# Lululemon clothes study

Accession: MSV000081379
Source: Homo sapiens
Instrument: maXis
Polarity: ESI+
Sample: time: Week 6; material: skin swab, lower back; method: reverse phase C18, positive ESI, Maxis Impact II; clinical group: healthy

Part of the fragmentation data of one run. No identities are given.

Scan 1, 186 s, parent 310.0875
310.0894=100; 219.0754=95; 277.0726=85; 173.0973=79; 186.0543=79; 253.0536=79; 144.9216=77; 263.0877=74; 127.0720=72; 239.1679=72; 170.1077=69; 205.0869=69; 241.1028=69; 116.9832=67; 191.0557=67; 236.9801=67; 237.0353=64; 277.1389=64; 293.1477=59; 187.0689=54; 128.9850=51; 168.0180=44

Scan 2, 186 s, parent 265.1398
265.1411=100; 209.1145=17; 191.0145=16; 203.0699=16; 245.9259=15; 173.0609=14; 191.0915=13; 167.0231=11; 263.0890=10; 203.0415=8; 213.0396=6; 247.0953=6; 249.1562=6; 246.0695=6; 111.9636=3

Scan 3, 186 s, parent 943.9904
943.9889=100; 226.1290=27; 803.6135=26; 535.3989=24; 681.1739=23; 691.1741=23; 714.9937=22; 682.1670=22; 464.0331=20; 488.0859=19; 440.1450=19; 603.2278=19; 851.2233=19; 315.1108=18; 385.1576=18; 604.1967=18; 727.2079=18; 439.0469=17; 365.1482=16; 354.1580=16; 416.1688=16; 705.8481=16

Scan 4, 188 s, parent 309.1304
309.1322=100; 307.1495=66; 208.0695=28; 117.0910=26; 245.0711=22; 223.0967=21; 275.1997=19; 253.0316=17; 251.1660=17; 265.1443=17; 246.0322=16; 107.0850=15; 263.0851=15; 124.9728=14; 151.1166=14; 203.9877=13; 280.0542=12; 251.0903=10; 273.0433=10; 214.8020=8

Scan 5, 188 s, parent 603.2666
415.1607=100; 245.0686=49; 227.0583=46; 416.1713=43; 441.1501=30; 263.0777=29; 518.8527=25; 420.9564=22; 259.9749=21; 229.9242=20; 446.2159=17; 505.0691=17; 415.1148=16; 209.0462=16; 249.1156=16; 417.1303=16; 383.1126=15; 415.7873=15; 305.1686=15; 182.0612=14; 209.0042=14; 587.1856=14

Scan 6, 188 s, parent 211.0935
211.0936=100; 173.0659=13; 135.1131=11; 109.1036=9; 175.1523=8; 206.0777=8; 99.0578=8; 143.9953=8; 137.0972=7; 170.9945=7; 197.0506=7; 193.1092=7; 148.0816=7; 193.9542=7; 125.9900=5

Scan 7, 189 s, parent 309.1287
309.1306=100; 307.1512=21; 175.1154=15; 109.0662=14; 307.2104=14; 307.1860=13; 181.0468=12; 195.0374=12; 223.0550=11; 152.0556=10; 307.1057=9; 140.0674=8; 292.1496=8; 303.1990=7; 237.1027=5

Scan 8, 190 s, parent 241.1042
241.1050=100; 230.1022=14; 83.0864=13; 190.0001=6

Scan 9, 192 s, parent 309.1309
309.1336=100; 307.1512=46; 229.0555=21; 273.0435=20; 288.1200=17; 113.0592=16; 251.2450=16; 99.0738=16; 167.0799=14; 151.0384=13; 171.1145=13; 292.1260=12; 159.0747=11; 207.0769=11; 292.0648=11; 267.0319=10; 264.0981=10; 141.1610=9; 249.1440=9; 291.1414=8; 290.9291=8; 89.1096=3

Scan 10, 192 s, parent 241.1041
241.1067=100; 175.0025=34; 153.0569=22; 223.1236=19

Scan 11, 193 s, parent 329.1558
329.1573=100; 251.1125=27; 327.1497=26; 253.0856=25; 295.9371=25; 111.0784=24; 213.0428=24; 113.0537=23; 105.0301=22; 182.0023=22; 318.9621=21; 202.0923=20; 268.0743=18; 303.1821=18; 166.1289=16; 180.8864=16; 193.1621=16; 310.1359=16; 274.8828=15; 276.8874=15; 312.9374=13; 327.1805=13

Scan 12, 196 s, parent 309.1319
309.1301=100; 233.0479=23; 204.1753=22; 263.0729=22; 252.2179=20; 179.1387=20; 200.9809=20; 291.0851=19; 129.0597=18; 251.0806=18; 253.1486=18; 293.1921=17; 233.1543=16; 250.2672=16; 266.9470=16; 250.2199=15; 125.0952=14; 285.0787=14; 290.9832=14; 251.9871=14; 209.1538=13; 255.2124=13

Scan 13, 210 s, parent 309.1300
309.1289=100; 223.9425=25; 263.0183=22; 269.0926=22; 117.0911=20; 155.0640=20; 232.1401=20; 115.0721=17; 153.0569=17; 155.9630=13; 269.0469=13; 267.1231=12; 283.1021=12; 265.0538=11; 257.0581=6

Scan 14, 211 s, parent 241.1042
241.1046=100; 163.0857=27; 95.1217=26; 147.1211=24; 201.0430=23; 123.1185=20; 223.0461=20; 180.0835=19; 217.0698=19; 224.1419=18; 231.9426=17; 238.1404=15

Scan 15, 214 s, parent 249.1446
249.1477=100; 243.1141=25; 208.0983=15; 247.0861=15; 212.9410=14; 147.8807=14; 209.1108=13; 223.0403=13; 207.1342=11; 233.1302=11; 215.1145=10

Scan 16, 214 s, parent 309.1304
309.1293=100; 245.0476=21; 269.0860=15; 307.1863=15; 182.0909=14; 234.1134=14; 284.9311=14; 181.0872=14; 201.0827=14; 84.9612=13; 117.0911=13; 282.0742=13; 300.9115=13; 189.1202=12; 228.0348=12; 289.1384=11; 248.1203=10; 284.8874=10; 291.1568=10; 246.0479=10; 136.0756=10; 289.1079=10

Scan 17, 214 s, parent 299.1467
299.1485=100; 201.0969=36; 207.0339=29; 240.9299=26; 278.9789=26; 250.0847=25; 265.2482=22; 151.0334=20; 153.0889=20; 248.9334=18; 297.1716=18; 236.9497=15; 297.1441=13

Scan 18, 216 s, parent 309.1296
309.1281=100; 228.1072=20; 230.9039=17; 154.0540=16; 175.1315=16; 307.1464=12; 307.1761=11; 114.0894=10; 306.3738=10; 217.0526=9; 286.0703=9; 248.1926=8; 262.0730=8; 234.0771=6; 245.0402=6; 248.8802=6; 268.0582=5

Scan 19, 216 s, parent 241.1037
241.1055=100; 109.1121=31; 229.0646=30; 208.0841=28; 189.0026=24; 140.1431=21; 179.1016=20; 197.1291=18

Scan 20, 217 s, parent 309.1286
309.1286=100; 123.0436=36; 95.0403=30; 231.1339=28; 137.0577=25; 107.0830=22; 293.1720=22; 249.1095=20; 181.0766=19; 307.1585=19; 251.1409=18; 254.8597=18; 307.1132=18; 232.0066=17; 113.0579=15; 139.0818=14; 238.1038=14; 284.9816=14; 117.0933=13; 266.9441=13; 234.0343=11; 292.2487=11

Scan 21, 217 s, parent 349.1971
349.2005=100; 266.8465=26; 304.1955=24; 123.0811=23; 107.0439=22; 179.0749=22; 261.0841=22; 339.9904=22; 140.0299=20; 335.9084=20; 125.1088=19; 327.1120=19; 331.0752=19; 252.8291=17; 297.2404=17; 227.7794=17; 207.1371=16; 305.2419=15; 197.0928=13; 287.1845=13; 294.9068=13; 334.9637=12

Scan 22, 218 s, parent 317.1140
317.1114=100; 260.1074=40; 107.0499=36; 233.0481=34; 176.0311=30; 189.1339=26; 279.9209=26; 185.0372=24; 161.0955=23; 269.1218=23; 191.1440=23; 219.0225=22; 300.9218=21; 147.0801=20; 149.0550=20; 161.0095=20; 315.1782=20; 182.9922=19; 301.1775=18; 267.0350=17; 293.1138=17; 288.8979=17

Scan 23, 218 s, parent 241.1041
241.1060=100; 161.0727=31; 197.1094=31; 187.0445=25; 216.9731=20; 183.0945=20; 140.0722=11

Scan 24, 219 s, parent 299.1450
299.1431=100; 212.9322=16; 99.0500=16; 231.9943=15; 187.0254=12; 283.1588=11; 291.1431=9; 297.1783=9; 123.1186=8; 137.0600=8; 234.9276=7; 185.0778=6; 219.9490=6; 268.9454=6; 132.0588=6; 275.2592=5

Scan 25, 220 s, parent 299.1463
299.1451=100; 219.8486=20; 185.0805=19; 167.1030=16; 155.1086=16; 182.0075=16; 261.0260=16; 264.8980=15; 297.1612=15; 297.1268=12; 282.1477=12; 137.0623=11; 209.0647=11; 281.1517=10; 217.1140=9; 248.8705=7; 109.1016=6; 272.8854=6

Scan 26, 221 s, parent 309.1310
309.1301=100; 231.9367=21; 307.1408=19; 228.1039=18; 123.0501=17; 279.9143=16; 273.1421=15; 223.1206=15; 241.0906=15; 262.9148=15; 167.0670=14; 249.1062=12; 284.0979=11; 275.1535=11; 276.9435=11; 189.1092=10; 205.0443=10; 251.1597=10; 224.8970=10; 225.0045=10; 183.0946=9; 269.1349=8

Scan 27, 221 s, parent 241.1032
241.1046=100; 175.0022=16; 172.9900=15; 223.9304=15; 193.1094=14

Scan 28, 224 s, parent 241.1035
241.1035=100; 214.9218=23; 230.9340=17; 125.0864=16; 174.9891=11; 183.1027=10; 223.0939=8; 143.1007=5; 163.9925=3

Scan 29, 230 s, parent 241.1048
241.1044=100; 174.0919=36; 107.9523=28; 165.1242=23; 181.0738=23; 226.0813=22; 237.0938=22; 223.1712=21; 225.1480=21; 127.1092=20; 177.0446=19; 205.1413=19; 113.0600=16; 177.9733=15; 172.9901=9

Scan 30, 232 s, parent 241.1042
241.1050=100; 194.0209=33; 231.0913=29; 233.1089=29; 229.0915=28; 199.0602=24; 181.0829=23; 223.0343=19; 154.1329=18; 195.1042=18; 178.9336=16; 211.1286=15

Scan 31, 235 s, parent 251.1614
251.1610=100; 238.1153=25; 234.9520=23; 186.9056=22; 175.0706=21; 179.0667=21; 215.0617=20; 223.9439=18; 198.9337=14; 219.0431=12; 97.1014=12; 215.1406=11; 234.8665=6

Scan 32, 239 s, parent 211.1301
211.1299=100; 195.1311=11; 99.0481=10; 137.0998=10; 169.1172=9; 193.0045=9; 109.1122=8

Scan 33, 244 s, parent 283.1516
283.1520=100; 242.9062=11; 245.9574=11; 81.0677=10; 272.0145=10; 194.9069=9; 257.1347=9; 267.0775=9; 236.8823=8; 269.0665=8; 175.1182=8; 281.1352=8; 268.8738=6; 247.1676=5

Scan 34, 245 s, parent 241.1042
241.1041=100; 93.0704=22; 164.0869=21; 204.9104=21; 106.0407=20; 195.9732=19; 197.1207=19; 99.0282=16; 223.0909=16; 138.9762=16; 165.0833=15; 199.2149=15; 226.1802=15

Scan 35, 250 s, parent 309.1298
309.1307=100; 288.1337=26; 307.1306=19; 274.1504=18; 238.0639=17; 224.8882=17; 231.1793=16; 107.0872=15; 307.1903=15; 205.1642=15; 230.8948=15; 258.9070=15; 235.1279=13; 248.9398=13; 207.0999=12; 292.1126=12; 187.1318=10

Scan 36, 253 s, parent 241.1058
227.0584=100; 129.0530=88; 233.1514=88; 163.0781=76; 93.0741=74; 230.9097=50; 229.0795=47; 133.0975=24; 111.9342=18

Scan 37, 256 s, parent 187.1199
187.1213=100; 170.9583=21; 152.9288=14

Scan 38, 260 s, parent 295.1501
295.1523=100; 275.0941=36; 270.8595=33; 133.1137=31; 282.1444=31; 231.1428=30; 258.1447=26; 247.0830=24; 235.1333=21; 293.0832=19; 231.1156=13; 251.9146=8

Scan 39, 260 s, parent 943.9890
943.9865=100; 889.6533=65; 850.5096=32; 695.6638=30; 784.4283=28; 803.9982=28; 738.9036=28; 182.0479=27; 846.3215=27; 198.0864=26; 471.1865=21; 729.2024=21; 472.1985=20; 182.0962=19; 291.0310=19; 458.1622=19; 526.1362=19; 369.2277=18; 397.8497=18; 570.0701=18; 689.9345=18; 255.0981=17

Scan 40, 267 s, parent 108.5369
98.5135=100; 99.0123=28; 88.0188=24; 98.4622=13; 98.1462=10

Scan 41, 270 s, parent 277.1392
153.0740=100; 191.0531=84; 249.1501=81; 252.9301=77; 231.0549=74; 198.9561=65; 225.0791=52

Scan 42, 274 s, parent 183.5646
172.0575=100; 143.0009=75; 161.0116=55; 179.0253=54; 181.0635=52; 124.9926=43; 181.0374=38; 173.0609=29; 141.9579=28; 145.0164=28; 163.0280=28; 97.9689=26; 172.0329=26; 162.0171=25; 165.0885=25; 163.0529=23; 159.9692=22; 180.0170=21; 146.0027=20; 167.1058=19; 156.1373=17; 179.1070=17

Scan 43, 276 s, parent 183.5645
181.0574=100; 172.0586=95; 124.9902=80; 143.0020=78; 179.0235=76; 163.0247=62; 174.0736=44; 161.0150=41; 159.9602=36; 164.0206=34; 142.0497=33; 174.0500=33; 100.9899=32; 113.9639=32; 165.0040=32; 172.1530=32; 141.9647=31; 93.0742=30; 145.0087=28; 107.0872=25; 179.0563=22; 165.0884=18

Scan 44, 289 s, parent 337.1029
337.1062=100; 335.2939=46; 335.2226=31; 318.9052=30; 269.1417=27; 193.0846=27; 335.1752=27; 301.8936=23; 274.9159=22; 229.0767=21; 213.0400=18; 240.8683=18; 255.1364=18; 321.1961=18; 303.2169=17; 174.1340=16; 185.0997=16; 312.9057=15; 335.3685=12; 232.1220=8

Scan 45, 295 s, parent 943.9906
943.9894=100; 911.6541=24; 180.0732=20; 276.0896=18; 491.1188=18; 386.9154=18; 385.1820=17; 773.1422=17; 897.1846=17; 461.2072=17; 703.1065=17; 424.0969=15; 468.2091=13; 656.7106=13; 869.8494=13; 556.0364=13; 864.2902=13; 941.4657=13; 683.3447=12; 742.1454=12; 828.1659=12; 715.7998=11

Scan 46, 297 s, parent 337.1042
337.1055=100; 335.2228=32; 335.1061=26; 282.1046=25; 335.3541=25; 261.0135=20; 265.8359=20; 299.1974=19; 260.9298=18; 282.8611=18; 225.8959=17; 274.2000=17; 321.2426=14; 290.8955=11; 179.0004=10; 333.9151=10; 335.2921=8

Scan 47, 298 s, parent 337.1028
337.1038=100; 267.0612=20; 279.2352=14; 309.0847=14; 331.9381=14; 249.9022=13; 283.1758=12; 334.2971=11; 330.9302=10; 242.9279=9; 227.1636=9; 335.1825=9; 170.8568=8; 222.1787=7; 284.0075=7; 310.9079=7; 335.2627=7; 303.1266=7; 319.9196=7; 275.2131=6

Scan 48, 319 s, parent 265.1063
265.1040=100; 223.0879=63; 249.2176=54; 211.0303=50; 212.9236=46; 218.1246=38; 256.0724=33

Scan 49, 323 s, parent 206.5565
105.0344=100; 160.9919=56; 179.0042=37; 195.0526=30; 148.0744=29; 204.0559=29; 166.0928=27; 81.0317=25; 106.0406=24; 170.9686=24; 186.0435=24; 134.9419=23; 197.0116=23; 149.0137=22; 150.9624=20; 105.0014=16; 178.9229=15; 194.0042=9

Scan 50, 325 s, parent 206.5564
105.0342=100; 197.0124=35; 160.9957=28; 179.0023=24; 204.0647=18; 106.0387=15; 195.0989=15; 179.0196=14; 180.0009=12; 177.0103=12; 195.9482=12; 185.9487=11; 104.9771=10; 189.0847=4; 189.2025=3

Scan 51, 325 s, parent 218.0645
105.0318=100; 215.0216=47; 195.0492=43; 179.0004=39; 197.0119=37; 196.0486=19; 160.9895=19; 106.0387=18; 216.0298=16; 201.1761=14; 199.0856=14; 161.9916=12; 178.8725=10; 181.0042=10; 169.9755=9; 195.0099=8

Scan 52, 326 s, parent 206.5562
105.0334=100; 160.9893=38; 204.9446=28; 106.0412=25; 197.0150=24; 180.0036=21; 175.0023=20; 179.0004=19; 198.0137=18; 204.0590=18; 195.0571=15

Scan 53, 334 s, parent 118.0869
118.0861=100; 98.9867=26; 98.9609=23

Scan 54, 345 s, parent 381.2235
381.2233=100; 361.2167=28; 322.1568=22; 121.1029=21; 350.8532=21; 364.1446=21; 257.1188=19; 232.0582=18; 299.1352=17; 89.0607=16; 357.8710=15; 379.2171=15; 379.2462=15; 196.9670=15; 310.9887=15; 363.2065=15; 268.1526=13; 342.1309=13; 230.9068=11; 290.8919=11; 365.2855=8

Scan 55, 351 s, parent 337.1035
337.1041=100; 330.7052=31; 319.1360=30; 247.0296=26; 289.1754=26; 325.8881=24; 177.1240=23; 275.2029=23; 290.1006=21; 299.8792=21; 199.8954=19; 206.1292=19; 329.8366=18; 335.1529=18

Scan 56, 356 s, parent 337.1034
337.1035=100; 317.1478=28; 185.0701=26; 307.8889=26; 291.0792=24; 276.1957=15; 109.0894=14; 273.1855=11; 335.2159=7; 107.9215=4

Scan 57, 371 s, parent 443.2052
443.2099=100; 239.1221=34; 181.1222=28; 211.1172=27; 419.1734=26; 364.2663=25; 437.1861=24; 269.1058=23; 240.9054=22; 245.1400=22; 325.2024=22; 238.2668=20; 359.1985=20; 425.3073=20; 428.1830=20; 95.0501=20; 222.9721=20; 142.9364=18; 240.9858=18; 329.2262=18; 380.3039=18; 393.1292=18

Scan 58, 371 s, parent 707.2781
365.1370=100; 349.1842=34; 366.1374=29; 393.3227=29; 364.0611=27; 448.3645=27; 659.3718=27; 381.1666=25; 430.1426=25; 534.2899=25; 636.8823=24; 367.1381=23; 506.1668=22; 548.9818=22; 437.1803=21; 585.1372=21; 365.2248=20; 532.2205=20; 643.1042=20; 184.0715=19; 299.0768=19; 457.2806=19

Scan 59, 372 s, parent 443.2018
443.2064=100; 363.2472=32; 185.0481=27; 95.0733=26; 324.1221=25; 275.1206=21; 291.2316=21; 305.1618=19; 419.1766=19; 273.8833=17; 364.3117=16; 396.8296=15; 136.0082=15; 241.0258=15; 271.1317=15; 215.0211=14; 222.9720=14; 315.0511=13; 441.3012=13; 365.1371=13; 401.1795=13; 437.1934=13

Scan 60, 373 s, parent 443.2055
443.2068=100; 419.1831=34; 436.6893=34; 102.0877=32; 439.1022=28; 375.8742=24; 383.1640=24; 420.1689=24; 333.0678=23; 363.3112=23; 401.8923=23; 142.9389=22; 163.1496=22; 297.1308=22; 355.8399=21; 377.3390=21; 423.4286=21; 437.1928=21; 365.1184=20; 421.2023=20; 265.0119=20; 363.3397=20

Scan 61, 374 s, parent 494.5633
494.5665=100; 393.2598=17; 311.8184=17; 436.8267=16; 305.0891=15; 363.1537=15; 397.0880=15; 426.9520=14; 159.1202=14; 370.9600=14; 390.1264=14; 479.1486=14; 195.0184=12; 349.1770=11; 227.2149=10; 457.1532=10; 428.8222=10; 445.8592=10; 473.1691=10; 87.0389=9; 270.3062=9; 431.2464=8

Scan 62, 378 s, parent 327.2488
327.2477=100; 262.8628=27; 98.9686=21; 195.1735=21; 194.0290=21; 265.2089=17; 271.8760=16; 248.9016=15; 278.8853=15; 246.0757=14; 251.0803=14; 324.8462=14; 235.1991=12; 217.1929=12; 296.0598=4; 319.1429=4

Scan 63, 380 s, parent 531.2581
531.2573=100; 227.0552=23; 411.2891=20; 304.1534=17; 189.1419=17; 249.0965=17; 509.9993=17; 430.3524=16; 517.1028=16; 263.8875=15; 331.1689=15; 488.7989=14; 133.0883=14; 259.0956=14; 363.2439=14; 369.2388=14; 301.0563=13; 177.1213=12; 529.2831=12; 321.9276=11; 426.8027=10; 469.3894=10
